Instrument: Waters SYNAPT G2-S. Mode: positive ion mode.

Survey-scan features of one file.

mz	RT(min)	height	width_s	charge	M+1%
403.103	18.21	9.1e2	11	-	-
139.913	18.21	7.1e2	23	-	-
633.100	18.21	7.0e2	27	-	-
365.151	18.21	6.1e2	28	-	-
533.337	18.21	5.7e2	135	-	-
709.440	18.21	4.4e2	54	-	-
489.311	18.22	6.6e2	16	-	-
329.102	18.22	4.6e2	12	-	-
337.138	18.22	4.0e2	11	-	-
440.170	18.24	5.8e2	35	-	-
372.091	18.24	5.3e2	19	-	-
429.233	18.24	4.8e2	80	-	-
139.986	18.24	4.3e2	44	-	-
421.232	18.24	4.3e2	14	-	-
351.150	18.24	4.2e2	24	-	-
474.127	18.24	4.1e2	25	-	-
221.081	18.26	4.6e2	56	-	-
635.404	18.26	4.3e2	24	-	-
802.241	18.28	9.0e2	7	-	-
708.119	18.28	8.4e2	18	1	48
547.352	18.28	5.0e2	23	-	-
503.327	18.28	4.2e2	43	-	-
614.474	18.28	4.1e2	77	-	-
388.061	18.30	6.6e2	8	-	-
305.059	18.30	5.7e2	30	-	-
453.203	18.32	4.8e2	81	-	-
329.099	18.36	4.8e2	17	-	-
459.080	18.36	4.7e2	43	-	-
723.456	18.36	4.4e2	21	-	-
352.106	18.36	4.2e2	4	-	-
277.115	18.37	6.6e2	16	-	-
356.065	18.39	6.9e2	31	-	-
196.940	18.39	5.8e2	38	-	-
542.557	18.39	5.4e2	35	-	-
375.208	18.39	5.2e2	24	-	-
346.341	18.39	4.9e2	19	-	-
591.377	18.41	5.3e2	53	-	-
400.077	18.41	5.1e2	34	-	-
679.431	18.41	4.1e2	41	-	-
519.131	18.41	4.0e2	28	1	55
475.054	18.42	5.0e2	53	-	-
421.239	18.44	4.1e2	11	-	-
631.101	18.48	6.6e2	17	-	-
763.208	18.48	6.2e2	43	-	-
639.268	18.48	5.4e2	56	-	-
210.050	18.48	4.3e2	92	-	-
159.968	18.49	4.3e2	44	-	-
468.382	18.49	4.1e2	42	-	-
157.972	18.54	8.7e2	77	-	-
394.436	18.54	4.2e2	11	-	-
440.169	18.57	5.5e2	25	-	-
416.106	18.57	4.3e2	18	-	-
172.093	18.59	4.3e2	46	-	-
803.234	18.59	4.2e2	50	-	-
158.094	18.61	4.5e2	30	-	-
633.104	18.61	4.4e2	26	-	-
614.176	18.62	7.7e2	8	-	-
306.046	18.62	4.5e2	8	-	-
387.087	18.64	5.1e2	7	-	-
332.303	18.66	5.0e2	39	-	-
316.084	18.66	4.7e2	6	-	-
474.128	18.66	4.5e2	22	-	-
401.260	18.68	4.2e2	12	-	-
217.101	18.71	4.9e2	72	-	-
421.142	18.71	4.3e2	7	-	-
321.126	18.71	4.1e2	21	-	-
148.996	18.73	8.4e2	61	-	-
333.054	18.73	5.5e2	37	-	-
417.105	18.73	5.4e2	11	-	-
347.071	18.73	4.0e2	10	-	-
665.566	18.74	6.0e2	6	-	-
348.083	18.74	5.8e2	47	-	-
459.302	18.74	4.2e2	12	-	-
282.049	18.74	4.2e2	12	-	-
294.171	18.74	4.1e2	7	-	-
336.150	18.78	5.6e2	15	-	-
430.155	18.78	4.1e2	27	-	-
577.359	18.78	4.1e2	28	-	-
332.058	18.80	7.1e2	40	-	-
526.421	18.80	5.3e2	13	-	-
437.100	18.80	4.7e2	22	-	-
635.404	18.80	4.7e2	23	-	-
489.048	18.80	4.3e2	16	-	-
423.194	18.81	8.1e2	9	-	-
802.243	18.81	5.2e2	8	-	-
139.073	18.81	4.6e2	9	-	-
361.084	18.81	4.0e2	25	-	-
304.080	18.84	5.0e2	30	-	-
351.150	18.84	4.6e2	15	-	-
403.106	18.84	4.5e2	8	-	-
665.572	18.86	8.5e2	43	1	40
591.372	18.86	4.2e2	12	-	-
163.040	18.86	4.2e2	14	-	-
539.154	18.86	4.0e2	19	-	-
204.099	18.88	4.2e2	35	-	-
407.178	18.89	4.2e2	7	-	-
792.660	18.89	4.0e2	24	-	-
837.226	18.91	7.3e2	14	-	-
277.047	18.93	4.6e2	41	-	-
614.174	18.94	6.5e2	12	-	-
